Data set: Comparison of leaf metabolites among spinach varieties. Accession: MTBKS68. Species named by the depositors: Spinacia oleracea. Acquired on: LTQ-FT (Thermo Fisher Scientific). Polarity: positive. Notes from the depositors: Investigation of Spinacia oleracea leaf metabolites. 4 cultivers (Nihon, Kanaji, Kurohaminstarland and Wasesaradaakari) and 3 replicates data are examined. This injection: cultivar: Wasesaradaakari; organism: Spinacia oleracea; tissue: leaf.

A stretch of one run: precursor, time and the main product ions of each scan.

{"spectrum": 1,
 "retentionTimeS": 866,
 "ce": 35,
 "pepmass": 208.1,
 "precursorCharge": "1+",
 "MZ": [133.1, 134.2, 138.3, 146.2, 149.2, 151.4, 152.2, 166.1, 167.1, 180.0, 184.9, 190.2, 191.2, 198.9],
 "abundance": [23, 33, 25, 21, 34, 28, 64, 18, 43, 14, 17, 100, 14, 20]}

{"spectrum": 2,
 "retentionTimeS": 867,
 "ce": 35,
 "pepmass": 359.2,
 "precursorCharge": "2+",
 "MZ": [165.2, 246.7, 336.3, 344.1, 350.7, 492.3, 536.1, 537.1],
 "abundance": [16, 3, 100, 5, 6, 9, 27, 3]}

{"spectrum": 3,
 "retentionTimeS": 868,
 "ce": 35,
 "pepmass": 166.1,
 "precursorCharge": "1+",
 "MZ": [120.2, 149.2],
 "abundance": [100, 4]}

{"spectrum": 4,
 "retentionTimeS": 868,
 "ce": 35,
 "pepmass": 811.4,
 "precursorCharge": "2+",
 "MZ": [666.5, 680.2, 681.0, 722.7, 727.9, 736.8, 737.5, 788.4, 793.6, 1066.6, 1164.5, 1165.5, 1166.5, 1222.5],
 "abundance": [13, 55, 15, 16, 11, 100, 35, 27, 7, 8, 8, 17, 7, 9]}

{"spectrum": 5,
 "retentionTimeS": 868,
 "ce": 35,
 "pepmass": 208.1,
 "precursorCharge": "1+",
 "MZ": [89.2, 134.2, 138.1, 146.3, 149.3, 151.2, 152.2, 162.2, 165.9, 167.1, 180.3, 184.8, 187.1, 190.2],
 "abundance": [14, 44, 17, 14, 11, 46, 67, 24, 16, 54, 18, 11, 11, 100]}

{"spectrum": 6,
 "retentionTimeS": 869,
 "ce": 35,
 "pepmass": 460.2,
 "MZ": [313.2, 331.2],
 "abundance": [100, 10]}

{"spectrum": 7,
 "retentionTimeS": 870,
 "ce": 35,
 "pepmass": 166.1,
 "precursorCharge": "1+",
 "MZ": [120.2, 149.2],
 "abundance": [100, 6]}

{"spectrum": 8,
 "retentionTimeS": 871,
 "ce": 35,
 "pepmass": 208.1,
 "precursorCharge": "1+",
 "MZ": [90.3, 133.2, 134.2, 138.2, 145.3, 146.2, 149.1, 151.3, 152.2, 162.3, 167.2, 180.1, 187.3, 190.2],
 "abundance": [20, 40, 35, 29, 25, 32, 18, 53, 92, 20, 47, 30, 15, 100]}

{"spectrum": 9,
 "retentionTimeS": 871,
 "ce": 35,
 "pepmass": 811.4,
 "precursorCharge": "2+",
 "MZ": [666.3, 680.2, 680.9, 723.0, 736.7, 737.5, 788.5, 794.0, 1065.5, 1066.5, 1164.5, 1165.5, 1166.6, 1222.5],
 "abundance": [11, 55, 24, 20, 100, 31, 23, 9, 5, 8, 8, 17, 6, 9]}

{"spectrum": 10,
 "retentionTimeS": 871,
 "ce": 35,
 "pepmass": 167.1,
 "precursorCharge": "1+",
 "MZ": [120.3, 121.2, 150.2],
 "abundance": [28, 100, 4]}

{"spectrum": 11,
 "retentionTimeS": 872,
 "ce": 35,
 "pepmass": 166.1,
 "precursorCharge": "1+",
 "MZ": [120.2, 149.2],
 "abundance": [100, 6]}

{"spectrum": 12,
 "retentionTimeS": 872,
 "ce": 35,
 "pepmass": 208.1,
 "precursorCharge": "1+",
 "MZ": [89.2, 133.3, 134.3, 138.2, 146.1, 149.3, 151.1, 152.2, 162.2, 167.1, 180.2, 184.6, 190.2, 193.3],
 "abundance": [17, 29, 32, 33, 29, 12, 71, 85, 18, 47, 26, 15, 100, 12]}

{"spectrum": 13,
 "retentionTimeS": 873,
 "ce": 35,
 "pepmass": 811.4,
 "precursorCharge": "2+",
 "MZ": [666.2, 680.2, 680.8, 722.7, 723.4, 727.9, 736.7, 737.4, 788.5, 794.1, 1066.5, 1164.4, 1165.5, 1222.6],
 "abundance": [17, 58, 20, 12, 8, 7, 100, 38, 30, 9, 8, 9, 21, 10]}

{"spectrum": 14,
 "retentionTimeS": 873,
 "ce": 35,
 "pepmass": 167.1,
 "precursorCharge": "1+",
 "MZ": [120.2, 121.2, 150.2],
 "abundance": [18, 100, 4]}

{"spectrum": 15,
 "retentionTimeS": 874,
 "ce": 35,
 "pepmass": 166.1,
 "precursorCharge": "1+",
 "MZ": [120.2, 149.2],
 "abundance": [100, 6]}

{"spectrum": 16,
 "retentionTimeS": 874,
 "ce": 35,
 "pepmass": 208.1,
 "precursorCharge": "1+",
 "MZ": [89.2, 133.2, 134.2, 138.2, 145.4, 146.2, 151.2, 152.3, 162.2, 166.5, 167.2, 180.3, 187.2, 190.1],
 "abundance": [14, 18, 41, 34, 13, 23, 39, 86, 29, 25, 42, 15, 14, 100]}

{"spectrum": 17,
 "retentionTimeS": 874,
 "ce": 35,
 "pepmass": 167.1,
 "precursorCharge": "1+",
 "MZ": [120.3, 121.2, 150.1],
 "abundance": [21, 100, 5]}

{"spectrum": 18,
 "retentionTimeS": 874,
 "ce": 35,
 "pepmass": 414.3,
 "MZ": [120.4, 166.2, 173.1, 249.0, 345.9, 396.1],
 "abundance": [5, 33, 10, 100, 13, 3]}

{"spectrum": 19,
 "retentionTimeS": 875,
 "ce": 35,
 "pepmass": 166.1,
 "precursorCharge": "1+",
 "MZ": [120.2, 149.2],
 "abundance": [100, 4]}

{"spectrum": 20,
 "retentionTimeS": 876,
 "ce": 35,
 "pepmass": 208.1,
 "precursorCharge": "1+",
 "MZ": [133.2, 134.2, 145.5, 146.3, 149.1, 151.3, 152.2, 162.3, 166.4, 167.1, 180.1, 185.1, 190.4, 199.0],
 "abundance": [28, 33, 21, 27, 24, 43, 89, 43, 20, 85, 23, 25, 100, 30]}

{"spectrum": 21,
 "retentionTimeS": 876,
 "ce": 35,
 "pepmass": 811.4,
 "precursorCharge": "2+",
 "MZ": [666.2, 666.9, 680.2, 681.0, 722.9, 736.7, 737.4, 788.5, 793.6, 1066.5, 1164.7, 1165.6, 1166.6, 1222.6],
 "abundance": [14, 6, 61, 14, 17, 100, 35, 21, 12, 7, 8, 17, 5, 7]}

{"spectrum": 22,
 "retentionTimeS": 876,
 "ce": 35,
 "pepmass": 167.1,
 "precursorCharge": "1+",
 "MZ": [120.2, 121.2, 150.1],
 "abundance": [20, 100, 5]}

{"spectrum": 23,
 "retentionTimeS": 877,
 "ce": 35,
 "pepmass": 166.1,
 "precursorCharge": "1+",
 "MZ": [120.2, 149.2],
 "abundance": [100, 4]}

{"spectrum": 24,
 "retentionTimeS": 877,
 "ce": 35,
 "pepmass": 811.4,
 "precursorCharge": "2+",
 "MZ": [666.2, 679.8, 680.4, 722.7, 736.8, 737.5, 788.5, 793.6, 1066.5, 1164.5, 1165.6, 1166.7, 1222.4, 1223.5],
 "abundance": [13, 9, 51, 12, 100, 27, 23, 12, 10, 10, 23, 4, 8, 4]}

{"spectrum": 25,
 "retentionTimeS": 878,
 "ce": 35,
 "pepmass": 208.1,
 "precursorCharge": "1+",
 "MZ": [90.3, 133.2, 134.2, 138.2, 144.7, 146.1, 149.2, 151.2, 152.2, 166.4, 167.2, 180.2, 190.2, 198.9],
 "abundance": [22, 28, 23, 35, 20, 37, 19, 28, 68, 20, 66, 26, 100, 29]}

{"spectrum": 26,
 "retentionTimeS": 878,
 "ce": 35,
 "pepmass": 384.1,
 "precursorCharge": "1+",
 "MZ": [252.1],
 "abundance": [100]}

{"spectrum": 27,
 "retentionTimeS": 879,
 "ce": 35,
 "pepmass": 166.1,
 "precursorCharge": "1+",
 "MZ": [120.3, 149.2],
 "abundance": [100, 3]}

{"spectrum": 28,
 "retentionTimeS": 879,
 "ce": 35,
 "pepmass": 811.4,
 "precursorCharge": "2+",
 "MZ": [666.2, 680.2, 681.0, 723.0, 728.1, 736.9, 788.3, 788.9, 793.7, 1066.6, 1164.5, 1165.5, 1166.5, 1222.6],
 "abundance": [12, 40, 12, 12, 4, 100, 12, 5, 12, 7, 5, 14, 3, 4]}

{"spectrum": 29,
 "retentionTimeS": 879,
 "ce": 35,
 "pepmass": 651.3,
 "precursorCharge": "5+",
 "MZ": [279.8, 624.4, 627.7, 629.9, 633.5, 635.3, 637.2, 638.8, 640.8, 766.8, 893.4, 898.9, 899.7, 956.2],
 "abundance": [21, 16, 13, 23, 47, 28, 59, 41, 15, 16, 14, 100, 18, 16]}

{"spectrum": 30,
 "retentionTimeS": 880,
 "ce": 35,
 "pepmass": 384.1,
 "MZ": [252.1],
 "abundance": [100]}

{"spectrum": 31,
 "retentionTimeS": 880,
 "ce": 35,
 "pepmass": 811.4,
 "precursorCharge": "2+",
 "MZ": [666.3, 680.3, 722.8, 723.5, 728.0, 736.9, 737.8, 788.5, 793.9, 1066.4, 1164.5, 1165.4, 1166.5, 1222.6],
 "abundance": [13, 42, 10, 4, 5, 100, 4, 14, 8, 5, 5, 13, 4, 6]}

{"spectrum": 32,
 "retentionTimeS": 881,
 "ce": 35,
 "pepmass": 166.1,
 "MZ": [120.2, 149.1],
 "abundance": [100, 4]}

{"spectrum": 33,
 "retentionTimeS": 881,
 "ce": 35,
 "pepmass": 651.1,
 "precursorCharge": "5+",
 "MZ": [279.7, 628.1, 630.1, 633.6, 637.2, 637.9, 639.2, 737.5, 745.6, 773.1, 786.8, 788.6, 898.9, 899.7],
 "abundance": [18, 21, 22, 33, 43, 22, 30, 15, 17, 14, 18, 23, 100, 38]}

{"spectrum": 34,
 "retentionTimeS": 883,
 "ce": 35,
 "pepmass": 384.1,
 "MZ": [252.1],
 "abundance": [100]}

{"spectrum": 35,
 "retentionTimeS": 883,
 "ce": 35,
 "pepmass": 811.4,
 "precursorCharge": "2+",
 "MZ": [666.5, 680.2, 680.9, 723.0, 736.7, 737.5, 788.5, 793.9, 1065.6, 1066.5, 1164.5, 1165.5, 1166.6, 1222.5],
 "abundance": [12, 57, 14, 15, 100, 29, 26, 8, 5, 7, 11, 18, 7, 8]}

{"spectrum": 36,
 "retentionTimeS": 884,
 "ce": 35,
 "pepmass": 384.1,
 "MZ": [252.1],
 "abundance": [100]}

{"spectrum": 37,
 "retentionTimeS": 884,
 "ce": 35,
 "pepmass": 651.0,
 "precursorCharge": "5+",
 "MZ": [630.2, 633.6, 635.3, 637.1, 638.6, 640.6, 642.3, 784.2, 792.0, 796.5, 898.9, 899.7, 900.3, 956.4],
 "abundance": [37, 34, 21, 57, 24, 22, 16, 19, 19, 14, 100, 25, 15, 14]}

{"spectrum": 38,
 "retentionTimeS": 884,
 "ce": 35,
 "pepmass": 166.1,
 "MZ": [120.2, 149.2],
 "abundance": [100, 3]}

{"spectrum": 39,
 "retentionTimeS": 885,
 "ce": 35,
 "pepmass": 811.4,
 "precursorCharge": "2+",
 "MZ": [666.7, 680.3, 681.0, 722.8, 736.4, 737.0, 737.9, 788.3, 789.0, 793.6, 1066.5, 1164.5, 1165.5, 1222.6],
 "abundance": [11, 46, 14, 13, 20, 100, 6, 16, 8, 11, 8, 8, 19, 8]}

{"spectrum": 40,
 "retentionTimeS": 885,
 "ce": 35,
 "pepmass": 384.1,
 "MZ": [252.1],
 "abundance": [100]}

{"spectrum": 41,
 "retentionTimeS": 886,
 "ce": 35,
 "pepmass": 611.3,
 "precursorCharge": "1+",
 "MZ": [195.0, 196.1, 366.2, 367.3, 370.2, 397.2, 398.3, 399.2, 437.2, 438.2, 448.2, 449.2, 450.3, 579.2],
 "abundance": [15, 8, 7, 9, 9, 37, 73, 72, 11, 16, 18, 72, 100, 45]}

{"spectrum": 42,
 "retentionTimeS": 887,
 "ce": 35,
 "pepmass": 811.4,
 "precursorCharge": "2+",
 "MZ": [666.2, 679.8, 680.4, 722.8, 728.1, 736.9, 737.9, 788.4, 793.6, 1066.5, 1164.5, 1165.5, 1166.5, 1222.6],
 "abundance": [12, 8, 40, 13, 6, 100, 5, 17, 8, 5, 5, 17, 6, 7]}

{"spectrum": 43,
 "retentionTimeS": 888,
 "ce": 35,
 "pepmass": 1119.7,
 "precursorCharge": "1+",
 "MZ": [796.1, 872.0, 920.4, 965.0, 985.3],
 "abundance": [10, 46, 100, 8, 61]}

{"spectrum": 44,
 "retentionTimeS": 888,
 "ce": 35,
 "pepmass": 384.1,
 "MZ": [252.2, 367.3],
 "abundance": [100, 4]}

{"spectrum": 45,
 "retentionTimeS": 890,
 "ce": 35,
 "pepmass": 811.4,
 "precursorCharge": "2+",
 "MZ": [666.2, 680.2, 680.9, 722.8, 728.0, 736.8, 737.4, 788.5, 793.6, 1066.4, 1164.4, 1165.5, 1166.5, 1222.6],
 "abundance": [13, 55, 15, 10, 6, 100, 30, 18, 9, 6, 9, 16, 7, 10]}

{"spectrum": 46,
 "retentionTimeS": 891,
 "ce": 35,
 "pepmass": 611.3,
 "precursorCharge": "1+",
 "MZ": [195.1, 196.0, 366.2, 367.2, 370.1, 397.3, 398.2, 399.2, 437.2, 438.1, 448.2, 449.3, 450.3, 579.3],
 "abundance": [14, 9, 8, 11, 9, 41, 71, 84, 13, 16, 20, 89, 100, 42]}

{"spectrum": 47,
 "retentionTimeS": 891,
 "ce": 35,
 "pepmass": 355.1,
 "MZ": [164.2, 182.1, 281.7, 298.8, 309.1, 310.0, 313.3, 319.0, 320.1, 331.2, 336.6, 337.2, 338.0, 345.6],
 "abundance": [5, 44, 3, 3, 5, 8, 3, 7, 3, 3, 21, 100, 18, 6]}

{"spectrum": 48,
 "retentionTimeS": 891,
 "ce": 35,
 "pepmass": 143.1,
 "MZ": [97.3, 101.6, 102.3, 115.2, 122.0, 122.7, 125.2, 131.2, 133.9],
 "abundance": [4, 2, 10, 3, 4, 8, 100, 3, 4]}

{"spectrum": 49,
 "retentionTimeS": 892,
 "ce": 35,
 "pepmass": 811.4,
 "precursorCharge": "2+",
 "MZ": [666.4, 680.3, 681.1, 722.8, 736.4, 737.0, 788.5, 793.7, 1065.4, 1066.4, 1164.7, 1165.5, 1166.5, 1222.6],
 "abundance": [16, 51, 11, 14, 11, 100, 27, 9, 6, 7, 10, 17, 8, 8]}

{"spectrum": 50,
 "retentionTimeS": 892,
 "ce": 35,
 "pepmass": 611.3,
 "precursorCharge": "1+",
 "MZ": [195.3, 366.3, 367.3, 370.2, 397.2, 398.3, 399.3, 437.2, 438.2, 448.4, 449.2, 450.2, 579.3, 593.2],
 "abundance": [20, 10, 12, 10, 39, 67, 90, 9, 10, 29, 65, 100, 51, 9]}

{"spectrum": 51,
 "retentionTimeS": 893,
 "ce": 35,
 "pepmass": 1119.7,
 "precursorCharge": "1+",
 "MZ": [599.1, 987.6],
 "abundance": [49, 100]}

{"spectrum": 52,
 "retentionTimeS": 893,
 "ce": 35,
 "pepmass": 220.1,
 "MZ": [72.3, 90.2, 116.1, 174.2, 184.1, 202.2],
 "abundance": [2, 37, 4, 6, 29, 100]}

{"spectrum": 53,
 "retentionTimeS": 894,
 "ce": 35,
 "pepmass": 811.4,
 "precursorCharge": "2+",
 "MZ": [666.3, 667.1, 680.2, 680.9, 722.8, 728.1, 736.9, 738.0, 788.6, 793.5, 1066.4, 1164.6, 1165.5, 1222.5],
 "abundance": [9, 4, 43, 16, 10, 4, 100, 6, 25, 10, 5, 9, 14, 8]}

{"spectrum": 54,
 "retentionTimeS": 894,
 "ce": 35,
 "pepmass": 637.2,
 "MZ": [279.7, 607.8, 609.0, 609.9, 613.1, 617.4, 619.5, 621.1, 622.2, 623.2, 624.7, 625.7, 626.6, 628.1],
 "abundance": [22, 16, 16, 19, 20, 19, 39, 33, 18, 39, 100, 20, 31, 49]}

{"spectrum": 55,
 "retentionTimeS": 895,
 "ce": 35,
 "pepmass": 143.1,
 "MZ": [97.2, 102.2, 115.2, 122.1, 122.7, 125.1, 131.2, 133.9],
 "abundance": [3, 11, 3, 4, 7, 100, 3, 4]}

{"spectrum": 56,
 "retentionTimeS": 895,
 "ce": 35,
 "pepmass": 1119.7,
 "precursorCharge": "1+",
 "MZ": [865.4, 1058.9],
 "abundance": [45, 100]}

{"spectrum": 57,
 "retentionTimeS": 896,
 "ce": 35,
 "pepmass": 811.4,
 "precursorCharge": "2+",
 "MZ": [666.6, 680.2, 680.9, 722.9, 728.6, 736.8, 737.4, 788.5, 793.3, 794.1, 1066.5, 1164.5, 1165.5, 1222.6],
 "abundance": [17, 46, 16, 17, 5, 100, 25, 23, 7, 8, 7, 9, 19, 7]}

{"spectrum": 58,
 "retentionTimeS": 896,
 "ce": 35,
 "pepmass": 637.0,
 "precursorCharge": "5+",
 "MZ": [617.3, 619.4, 621.3, 622.7, 624.3, 626.1, 628.0, 738.5, 749.2, 766.6, 770.7, 869.3, 875.3, 876.2],
 "abundance": [15, 16, 25, 26, 25, 12, 26, 12, 13, 13, 12, 15, 100, 36]}

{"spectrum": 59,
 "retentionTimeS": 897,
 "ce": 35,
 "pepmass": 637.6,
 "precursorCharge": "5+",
 "MZ": [279.8, 603.1, 613.2, 621.5, 624.5, 626.0, 626.6, 628.1, 745.6, 766.7, 792.0, 869.7, 875.4, 876.4],
 "abundance": [22, 19, 19, 27, 47, 20, 22, 40, 18, 18, 21, 29, 100, 42]}

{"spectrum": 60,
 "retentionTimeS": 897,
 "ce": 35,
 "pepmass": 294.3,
 "MZ": [173.2, 249.0, 276.0],
 "abundance": [3, 100, 4]}

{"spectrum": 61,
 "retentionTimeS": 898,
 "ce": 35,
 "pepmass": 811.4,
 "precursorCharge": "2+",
 "MZ": [666.1, 667.0, 680.2, 681.1, 722.8, 728.0, 736.9, 737.9, 788.5, 793.7, 1066.5, 1164.5, 1165.5, 1222.6],
 "abundance": [10, 5, 41, 11, 12, 7, 100, 7, 19, 8, 7, 6, 16, 7]}

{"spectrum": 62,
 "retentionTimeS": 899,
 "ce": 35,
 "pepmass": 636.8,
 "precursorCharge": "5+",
 "MZ": [279.7, 621.1, 624.9, 626.7, 628.3, 734.5, 738.7, 744.8, 749.1, 766.4, 770.8, 869.4, 875.1, 875.8],
 "abundance": [28, 47, 74, 24, 54, 25, 31, 26, 27, 26, 53, 36, 86, 100]}

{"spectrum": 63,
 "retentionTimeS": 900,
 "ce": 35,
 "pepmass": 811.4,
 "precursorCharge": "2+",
 "MZ": [666.2, 680.3, 722.8, 727.9, 736.9, 788.2, 788.9, 793.5, 1065.4, 1066.4, 1164.6, 1165.5, 1166.5, 1222.5],
 "abundance": [12, 52, 8, 6, 100, 15, 5, 9, 4, 6, 12, 12, 4, 5]}

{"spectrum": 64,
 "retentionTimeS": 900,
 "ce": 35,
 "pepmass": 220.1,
 "MZ": [72.3, 90.2, 116.3, 174.3, 184.1, 202.2],
 "abundance": [2, 39, 4, 6, 29, 100]}

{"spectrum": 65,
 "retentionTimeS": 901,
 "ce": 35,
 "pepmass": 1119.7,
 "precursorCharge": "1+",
 "MZ": [609.6, 773.4],
 "abundance": [100, 59]}

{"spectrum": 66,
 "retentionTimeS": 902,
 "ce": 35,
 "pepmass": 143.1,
 "MZ": [69.4, 97.3, 102.3, 108.6, 115.2, 122.2, 122.8, 125.2, 131.4, 134.0],
 "abundance": [2, 6, 9, 4, 4, 7, 8, 100, 5, 9]}

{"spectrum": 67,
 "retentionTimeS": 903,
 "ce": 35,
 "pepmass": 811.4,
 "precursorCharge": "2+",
 "MZ": [666.2, 679.7, 680.5, 722.8, 736.7, 737.4, 788.3, 793.7, 1066.5, 1164.5, 1165.5, 1166.5, 1221.5, 1222.5],
 "abundance": [12, 18, 53, 14, 100, 27, 19, 9, 6, 9, 17, 6, 6, 7]}

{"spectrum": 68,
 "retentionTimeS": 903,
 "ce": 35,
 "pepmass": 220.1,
 "MZ": [90.3, 116.2, 174.2, 184.1, 202.1],
 "abundance": [38, 5, 5, 26, 100]}

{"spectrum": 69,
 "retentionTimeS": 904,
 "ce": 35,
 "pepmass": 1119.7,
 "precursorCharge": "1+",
 "MZ": [854.4, 987.3],
 "abundance": [100, 74]}

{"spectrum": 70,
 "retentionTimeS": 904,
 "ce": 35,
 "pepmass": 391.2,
 "MZ": [149.2, 166.9, 215.1, 260.2, 278.7, 309.1, 330.1, 332.8, 347.1, 359.0, 364.9, 373.2, 381.4, 382.2],
 "abundance": [100, 20, 18, 17, 40, 13, 12, 15, 61, 13, 17, 38, 18, 14]}

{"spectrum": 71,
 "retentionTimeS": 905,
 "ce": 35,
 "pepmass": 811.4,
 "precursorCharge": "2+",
 "MZ": [666.2, 680.2, 681.1, 722.8, 728.6, 736.7, 737.4, 788.5, 793.7, 1066.4, 1164.5, 1165.5, 1166.6, 1222.5],
 "abundance": [15, 63, 13, 14, 6, 100, 30, 24, 11, 8, 10, 22, 6, 10]}

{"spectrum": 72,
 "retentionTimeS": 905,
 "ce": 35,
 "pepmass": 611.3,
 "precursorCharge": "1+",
 "MZ": [195.2, 365.2, 366.3, 367.2, 370.3, 397.2, 398.2, 399.2, 436.3, 438.3, 448.1, 449.2, 450.3, 579.3],
 "abundance": [15, 8, 8, 8, 10, 43, 77, 73, 11, 13, 22, 63, 100, 51]}

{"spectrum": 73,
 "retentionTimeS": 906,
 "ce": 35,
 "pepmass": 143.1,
 "MZ": [71.3, 97.3, 102.1, 107.3, 115.2, 122.6, 125.1, 131.5],
 "abundance": [2, 9, 17, 2, 3, 16, 100, 4]}

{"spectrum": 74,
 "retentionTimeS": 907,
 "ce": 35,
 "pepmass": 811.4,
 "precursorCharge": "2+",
 "MZ": [666.6, 680.1, 681.0, 722.8, 736.7, 737.4, 788.5, 793.1, 794.0, 1066.4, 1164.6, 1165.6, 1166.7, 1222.5],
 "abundance": [9, 42, 20, 12, 100, 25, 21, 6, 7, 7, 9, 16, 6, 7]}

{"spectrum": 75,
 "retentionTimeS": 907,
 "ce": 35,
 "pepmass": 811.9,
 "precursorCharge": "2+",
 "MZ": [666.8, 680.2, 680.9, 723.2, 736.6, 737.4, 789.0, 794.1, 1067.5, 1164.5, 1165.5, 1166.6, 1222.6, 1223.6],
 "abundance": [13, 17, 44, 13, 23, 100, 25, 14, 5, 5, 10, 14, 6, 7]}

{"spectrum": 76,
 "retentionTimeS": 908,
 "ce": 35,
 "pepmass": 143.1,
 "MZ": [71.3, 97.3, 101.2, 102.2, 115.4, 122.1, 122.8, 125.2, 131.1, 134.1],
 "abundance": [3, 6, 2, 17, 5, 5, 6, 100, 2, 3]}

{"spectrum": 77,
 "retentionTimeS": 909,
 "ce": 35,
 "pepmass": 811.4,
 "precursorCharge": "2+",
 "MZ": [666.1, 680.0, 680.6, 722.8, 736.8, 737.4, 788.4, 793.7, 1065.5, 1066.5, 1164.5, 1165.6, 1166.6, 1222.5],
 "abundance": [14, 23, 41, 12, 100, 34, 25, 11, 6, 8, 9, 19, 8, 8]}

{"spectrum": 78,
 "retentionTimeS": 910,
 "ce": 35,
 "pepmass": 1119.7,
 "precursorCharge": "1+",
 "MZ": [669.7, 712.7, 729.4, 773.4, 825.4],
 "abundance": [40, 23, 84, 15, 100]}

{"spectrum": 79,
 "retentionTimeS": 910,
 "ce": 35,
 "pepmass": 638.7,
 "MZ": [199.5, 298.0, 384.8, 458.0, 459.0, 476.1, 527.3, 550.3, 588.1, 605.5, 614.9, 620.2, 622.0, 625.9],
 "abundance": [16, 20, 20, 26, 27, 100, 18, 28, 35, 35, 50, 29, 74, 86]}

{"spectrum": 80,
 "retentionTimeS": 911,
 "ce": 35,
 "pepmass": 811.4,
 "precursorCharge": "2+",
 "MZ": [666.5, 680.2, 680.9, 723.0, 736.8, 737.4, 788.5, 793.2, 794.0, 1066.5, 1164.5, 1165.5, 1166.6, 1222.5],
 "abundance": [12, 47, 20, 17, 100, 32, 25, 6, 6, 9, 5, 19, 5, 6]}

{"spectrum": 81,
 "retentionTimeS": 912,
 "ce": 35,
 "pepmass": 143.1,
 "MZ": [71.3, 97.3, 101.1, 102.2, 115.2, 122.6, 125.2, 131.4, 134.0],
 "abundance": [2, 6, 2, 23, 3, 11, 100, 3, 2]}

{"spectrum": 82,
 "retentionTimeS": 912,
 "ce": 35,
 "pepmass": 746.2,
 "MZ": [261.2, 365.0, 370.8, 388.9, 406.8, 416.7, 450.5, 484.4, 505.1, 547.0, 674.5, 686.1, 710.6, 727.7],
 "abundance": [100, 11, 9, 15, 20, 8, 9, 8, 11, 8, 16, 14, 16, 10]}

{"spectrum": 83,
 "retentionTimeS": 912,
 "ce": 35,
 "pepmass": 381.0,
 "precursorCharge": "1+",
 "MZ": [312.0, 313.0],
 "abundance": [31, 100]}

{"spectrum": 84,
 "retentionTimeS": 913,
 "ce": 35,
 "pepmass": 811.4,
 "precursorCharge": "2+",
 "MZ": [666.4, 680.2, 680.9, 722.9, 728.0, 736.8, 737.5, 788.5, 793.7, 1066.5, 1164.5, 1165.5, 1166.5, 1222.4],
 "abundance": [16, 41, 14, 15, 8, 100, 31, 23, 9, 6, 8, 17, 5, 10]}

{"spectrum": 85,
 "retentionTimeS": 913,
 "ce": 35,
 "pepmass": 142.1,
 "MZ": [60.2, 94.1, 97.5, 98.2, 100.3, 113.0, 114.2, 121.6, 124.2, 125.3, 130.5, 133.2],
 "abundance": [5, 2, 4, 18, 4, 2, 10, 100, 14, 6, 30, 5]}

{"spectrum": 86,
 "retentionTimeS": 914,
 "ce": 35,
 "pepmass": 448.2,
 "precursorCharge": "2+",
 "MZ": [136.3, 253.2, 380.8, 389.7, 394.6, 403.6, 432.2, 439.2, 504.6, 568.3, 586.3, 625.3, 643.2, 806.2],
 "abundance": [11, 7, 4, 34, 4, 100, 5, 21, 4, 5, 4, 4, 66, 67]}

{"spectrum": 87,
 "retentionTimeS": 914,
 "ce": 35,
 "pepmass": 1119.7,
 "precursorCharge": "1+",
 "MZ": [998.9, 1060.7],
 "abundance": [100, 77]}

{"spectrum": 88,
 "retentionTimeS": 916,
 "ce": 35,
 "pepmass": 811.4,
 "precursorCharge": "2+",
 "MZ": [665.8, 666.4, 680.2, 681.0, 722.8, 736.7, 737.5, 788.3, 788.9, 793.5, 1065.7, 1164.4, 1165.4, 1222.6],
 "abundance": [6, 15, 54, 16, 16, 100, 40, 14, 8, 8, 6, 10, 17, 8]}

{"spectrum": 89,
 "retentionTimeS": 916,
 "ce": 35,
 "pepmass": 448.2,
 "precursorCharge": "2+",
 "MZ": [136.2, 253.2, 381.0, 389.7, 394.8, 403.6, 432.3, 439.2, 529.3, 568.3, 586.2, 643.2, 806.3, 807.3],
 "abundance": [11, 7, 4, 36, 5, 100, 3, 26, 4, 3, 6, 68, 71, 3]}

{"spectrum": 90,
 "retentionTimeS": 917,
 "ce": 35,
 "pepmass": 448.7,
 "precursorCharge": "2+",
 "MZ": [136.2, 253.1, 381.0, 389.9, 403.7, 404.9, 432.4, 439.3, 529.1, 586.3, 643.2, 644.2, 806.3, 807.4],
 "abundance": [8, 6, 5, 31, 100, 2, 4, 16, 3, 3, 43, 11, 50, 20]}

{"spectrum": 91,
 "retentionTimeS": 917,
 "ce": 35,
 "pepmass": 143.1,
 "MZ": [97.2, 102.1, 115.2, 122.4, 125.2, 133.9],
 "abundance": [5, 15, 5, 7, 100, 3]}
